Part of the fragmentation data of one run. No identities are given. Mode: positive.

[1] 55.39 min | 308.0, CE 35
Small:
208.1, 281.1
Medium:
175.0, 202.1, 209.1, 245.1, 266.9
Large:
244.1, 265.9, 280.0

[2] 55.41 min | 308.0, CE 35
Small:
180.1, 208.1
Medium:
175.0, 202.0, 209.1, 245.1, 266.9, 281.0
Large:
244.0, 265.9, 280.0

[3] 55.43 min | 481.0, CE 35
Medium:
438.0, 439.2, 441.1, 457.6
Large:
440.0

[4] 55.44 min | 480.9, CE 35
Small:
455.6
Medium:
438.1, 439.1, 441.1, 457.4
Large:
440.0

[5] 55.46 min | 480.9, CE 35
Small:
456.7
Medium:
438.0, 439.0, 441.0, 457.6
Large:
440.0

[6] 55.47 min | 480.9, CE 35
Small:
457.0
Medium:
438.0, 439.1, 441.0, 457.6
Large:
439.9

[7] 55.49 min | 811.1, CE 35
Small:
437.9, 722.6, 727.8, 788.9, 793.5, 801.7
Medium:
666.1, 680.1, 681.0, 737.5, 788.1
Large:
736.6

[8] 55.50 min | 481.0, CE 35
Small:
455.6
Medium:
439.3, 441.0, 457.5
Large:
438.1, 440.1

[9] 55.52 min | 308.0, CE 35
Small:
180.2, 208.1, 238.0
Medium:
175.1, 202.1, 209.2, 245.0, 266.9, 281.0
Large:
244.0, 265.8, 280.0

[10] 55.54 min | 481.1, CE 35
Small:
456.8
Medium:
439.4, 441.0, 457.6
Large:
440.0

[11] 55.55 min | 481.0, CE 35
Small:
456.7
Medium:
439.0, 441.0, 457.6
Large:
440.0

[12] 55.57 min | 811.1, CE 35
Small:
438.0, 665.8, 681.1, 722.7, 738.0, 787.9, 802.2
Medium:
680.1, 788.6
Large:
736.6

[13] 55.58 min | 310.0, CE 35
Small:
177.0, 197.1, 202.0, 203.0, 208.2, 209.2, 211.2, 267.0, 268.9, 283.0
Medium:
203.9, 244.1, 245.1, 247.1, 281.1
Large:
246.1, 268.0, 282.0

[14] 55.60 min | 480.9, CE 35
Small:
456.8
Medium:
438.0, 439.2, 441.0, 457.6
Large:
440.0

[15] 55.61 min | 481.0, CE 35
Small:
438.0
Medium:
439.2, 441.1, 457.5
Large:
440.0

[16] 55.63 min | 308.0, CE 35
Small:
180.1, 208.1
Medium:
174.9, 202.0, 209.2, 245.0, 266.9, 281.0
Large:
244.0, 265.9, 280.0

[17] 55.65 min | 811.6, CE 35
Small:
308.2, 665.9, 666.7, 727.8, 737.9, 738.5, 793.2, 793.9
Medium:
438.0, 679.8, 680.4, 681.1, 722.6, 787.8, 788.6, 801.7
Large:
736.4, 737.0

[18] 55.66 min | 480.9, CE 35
Small:
455.6, 456.7
Medium:
439.2, 441.1, 457.6
Large:
438.1, 440.1

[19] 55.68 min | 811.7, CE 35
Small:
438.0, 681.5, 787.8, 793.1, 793.8
Medium:
666.1, 679.8, 680.5, 722.7, 737.5, 788.5, 801.9
Large:
736.6

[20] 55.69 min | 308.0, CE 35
Small:
175.0, 208.1, 209.1, 238.0
Medium:
202.0, 245.1, 267.0, 281.0
Large:
244.1, 265.9, 280.1

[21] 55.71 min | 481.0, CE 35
Medium:
438.0, 439.0, 441.1, 457.4
Large:
440.0

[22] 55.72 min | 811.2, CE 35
Small:
438.1, 793.7, 801.7
Medium:
666.1, 679.9, 680.6, 722.7, 737.6, 788.2
Large:
736.6

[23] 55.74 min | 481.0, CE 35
Small:
455.7
Medium:
439.4, 441.0, 457.4
Large:
438.1, 440.0

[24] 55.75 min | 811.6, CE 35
Small:
438.1, 666.0, 666.8, 681.1, 793.2
Medium:
680.1, 722.6, 737.5, 788.1, 801.8
Large:
736.6

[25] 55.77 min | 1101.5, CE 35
Small:
339.2, 486.3, 504.2, 607.3, 632.3, 648.3, 859.4, 891.4, 1084.6
Medium:
485.3, 647.3, 666.2, 892.4, 1043.4, 1083.6
Large:
665.3

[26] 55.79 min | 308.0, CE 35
Small:
203.0, 208.1, 243.4
Medium:
175.0, 202.1, 209.1, 245.1, 266.9, 281.2
Large:
244.0, 265.8, 280.0

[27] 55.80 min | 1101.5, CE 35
Small:
339.2, 632.3, 648.5, 745.3, 842.5, 891.3
Medium:
485.3, 486.2, 607.3, 647.2, 666.3, 892.3, 1043.4, 1044.4, 1083.5, 1084.7
Large:
665.2

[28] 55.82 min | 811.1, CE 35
Small:
681.6, 727.7, 728.5, 738.0, 789.1, 793.2, 794.1
Medium:
666.1, 681.0, 722.7, 788.1
Large:
680.1, 736.5, 737.1

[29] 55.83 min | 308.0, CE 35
Small:
175.1, 208.1
Medium:
202.0, 209.1, 245.1, 266.9, 281.0
Large:
244.1, 265.9, 280.0

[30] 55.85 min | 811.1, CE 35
Small:
438.1, 665.8, 666.4, 722.7, 727.8, 788.6, 793.3, 794.2, 801.8
Medium:
680.1, 681.1, 737.6, 787.9
Large:
736.6

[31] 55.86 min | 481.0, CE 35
Small:
456.8
Medium:
438.0, 439.2, 441.0, 457.5
Large:
440.0

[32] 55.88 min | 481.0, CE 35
Small:
456.7
Medium:
438.9, 441.0, 457.6
Large:
440.0

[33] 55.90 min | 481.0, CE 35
Medium:
438.0, 439.0, 441.0, 457.5
Large:
440.0

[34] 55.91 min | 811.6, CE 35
Small:
438.1, 666.1, 727.7, 789.2, 794.0, 802.6
Medium:
679.8, 680.5, 722.7, 737.5, 788.1, 801.8
Large:
736.6

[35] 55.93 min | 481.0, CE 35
Small:
456.7
Medium:
439.0, 441.1, 457.6
Large:
440.0

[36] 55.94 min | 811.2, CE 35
Small:
438.1, 793.5, 801.8
Medium:
666.1, 679.8, 680.5, 722.6, 737.5, 788.1
Large:
736.6

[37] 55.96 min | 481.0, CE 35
Small:
455.6
Medium:
438.0, 439.1, 441.1, 457.4
Large:
440.0

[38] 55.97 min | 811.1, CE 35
Small:
437.9, 722.3, 723.0, 793.2, 802.0
Medium:
666.1, 680.0, 681.0, 737.4, 788.1
Large:
736.5

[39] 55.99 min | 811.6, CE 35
Small:
437.9, 681.0, 722.6, 727.6, 789.0, 793.1
Medium:
666.2, 680.0, 737.6, 788.1, 801.7
Large:
736.6

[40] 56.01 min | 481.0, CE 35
Small:
455.5, 456.8
Medium:
439.1, 441.0, 457.6
Large:
438.1, 440.0

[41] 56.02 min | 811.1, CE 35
Small:
438.1, 681.1, 723.5, 787.8, 788.6, 793.2, 802.1
Medium:
666.1, 680.1, 722.6, 737.5
Large:
736.6

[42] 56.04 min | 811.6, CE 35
Small:
438.1, 666.0, 681.2, 722.4, 723.0, 788.6, 793.2, 794.2, 801.4, 802.1
Medium:
680.1, 737.5, 787.9
Large:
736.6

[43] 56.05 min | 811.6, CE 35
Small:
438.0, 665.8, 666.4, 789.2, 793.2, 793.9, 802.5
Medium:
681.0, 722.7, 738.0, 788.1, 801.7
Large:
680.1, 736.4, 737.0

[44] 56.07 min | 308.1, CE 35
Small:
208.0, 246.2
Medium:
175.0, 202.0, 209.2, 245.1, 266.9, 281.0
Large:
244.0, 265.9, 280.1

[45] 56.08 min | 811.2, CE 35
Small:
666.1, 666.8, 722.5, 723.3, 793.3
Medium:
680.1, 680.8, 788.2
Large:
736.8

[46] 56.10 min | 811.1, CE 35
Small:
439.2, 681.4, 727.7, 728.6, 738.0, 788.9, 793.1, 793.9
Medium:
438.0, 666.1, 679.8, 680.5, 722.4, 723.1, 788.1, 801.8
Large:
736.3, 737.0

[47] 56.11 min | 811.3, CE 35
Small:
438.0, 666.1, 681.1, 722.6, 793.2, 801.8
Medium:
680.1, 788.1
Large:
736.7

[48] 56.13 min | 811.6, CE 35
Small:
438.0, 681.6, 789.2, 793.7
Medium:
666.1, 679.9, 680.6, 722.6, 737.4, 788.1, 801.7
Large:
736.6

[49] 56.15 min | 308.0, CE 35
Small:
208.1, 266.9, 281.0
Medium:
175.0, 202.1, 209.1, 245.1
Large:
244.1, 266.0, 280.0

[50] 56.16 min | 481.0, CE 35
Medium:
439.0, 441.1, 457.4
Large:
440.0

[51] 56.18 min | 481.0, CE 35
Small:
456.8
Medium:
438.0, 439.2, 441.1, 457.6
Large:
440.0

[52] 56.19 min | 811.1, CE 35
Small:
308.3, 456.3, 538.1, 667.1, 723.5, 727.6, 789.0, 801.6
Medium:
438.0, 666.0, 681.0, 722.7, 738.1, 788.1, 793.5
Large:
680.1, 736.3, 737.0

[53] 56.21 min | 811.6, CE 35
Small:
438.0, 665.8, 666.6, 722.4, 723.2, 789.1, 793.2
Medium:
680.1, 681.0, 737.5, 788.0, 801.9
Large:
736.6

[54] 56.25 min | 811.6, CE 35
Small:
438.1, 665.8, 666.5, 722.6, 789.0, 793.4
Medium:
679.8, 680.5, 737.6, 788.1, 801.8
Large:
736.6

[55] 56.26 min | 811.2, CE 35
Small:
667.2, 723.3, 727.8, 789.1, 793.0, 793.7
Medium:
666.3, 681.3, 722.6, 788.2
Large:
680.2, 736.5, 737.2

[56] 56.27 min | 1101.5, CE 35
Small:
339.2, 607.3, 648.2, 834.4, 891.5, 1044.4
Medium:
485.3, 486.2, 647.3, 666.3, 892.4, 1043.4, 1083.5, 1084.6
Large:
665.3

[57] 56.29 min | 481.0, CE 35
Small:
456.9
Medium:
439.4, 441.0, 457.6
Large:
440.0

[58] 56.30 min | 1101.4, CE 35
Small:
339.1, 486.3, 504.2, 607.3, 632.3, 648.4, 745.3, 834.4, 891.3, 1044.5
Medium:
485.3, 647.3, 666.3, 892.4, 1043.4, 1083.5, 1084.7
Large:
665.3

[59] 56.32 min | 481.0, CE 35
Medium:
439.2, 441.0, 457.6
Large:
440.0

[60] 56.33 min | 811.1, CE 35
Small:
438.0, 665.9, 666.5, 722.3, 723.1, 727.7, 787.8, 793.1, 794.0, 801.9
Medium:
681.0, 737.5, 788.5
Large:
680.1, 736.6

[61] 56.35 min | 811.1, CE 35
Small:
437.9, 455.8, 665.8, 666.7, 723.7, 787.8, 801.8
Medium:
679.9, 680.6, 722.6, 737.6, 788.6, 793.1
Large:
736.6

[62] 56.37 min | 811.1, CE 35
Small:
308.3, 438.0, 667.1, 722.4, 728.0, 738.1, 789.1, 792.8, 801.8
Medium:
666.1, 681.2, 723.1, 788.1, 793.7
Large:
680.1, 736.4, 737.0

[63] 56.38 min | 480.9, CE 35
Small:
441.0, 455.6
Medium:
439.4, 457.6
Large:
438.1, 440.1

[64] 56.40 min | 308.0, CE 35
Small:
180.0, 208.1
Medium:
175.0, 202.0, 209.2, 245.2, 266.9, 281.1
Large:
244.1, 265.9, 280.0

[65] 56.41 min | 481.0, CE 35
Medium:
439.2, 441.0, 457.5
Large:
440.0

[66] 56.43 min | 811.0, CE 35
Small:
438.1, 666.1, 722.3, 723.2, 793.2
Medium:
679.8, 680.5, 737.6, 788.1
Large:
736.6

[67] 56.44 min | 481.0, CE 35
Medium:
439.1, 441.0, 457.5
Large:
440.0

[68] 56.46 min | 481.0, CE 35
Small:
455.6
Medium:
438.0, 439.2, 441.1, 457.5
Large:
440.0

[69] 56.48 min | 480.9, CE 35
Small:
455.7
Medium:
438.1, 439.4, 441.0, 457.4
Large:
440.1

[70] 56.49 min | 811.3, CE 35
Small:
438.0, 681.6, 723.6, 727.7, 789.0, 794.1, 801.8
Medium:
666.1, 681.0, 722.7, 788.1, 793.2
Large:
680.1, 736.4, 737.1

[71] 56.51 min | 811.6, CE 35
Small:
438.0, 666.1, 681.1, 722.4, 723.1, 793.3, 794.2
Medium:
680.1, 737.5, 788.1, 801.8
Large:
736.6

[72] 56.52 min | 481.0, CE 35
Small:
456.9
Medium:
439.0, 441.0, 457.6
Large:
440.0

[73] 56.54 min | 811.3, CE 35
Small:
437.9, 456.1, 728.1, 738.0, 789.0, 794.1
Medium:
666.1, 681.1, 722.6, 788.1, 793.3, 801.9
Large:
680.0, 736.3, 737.0

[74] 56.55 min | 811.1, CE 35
Small:
438.0, 681.5, 793.6
Medium:
666.1, 679.8, 680.5, 722.6, 737.5, 787.9, 788.6
Large:
736.6

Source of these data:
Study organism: Lotus japonicus
MS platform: LTQ-FT (Thermo Fisher Scientific)
Run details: ecotype: MG-20; organism: Lotus japonicus; tissue: leaf
Project: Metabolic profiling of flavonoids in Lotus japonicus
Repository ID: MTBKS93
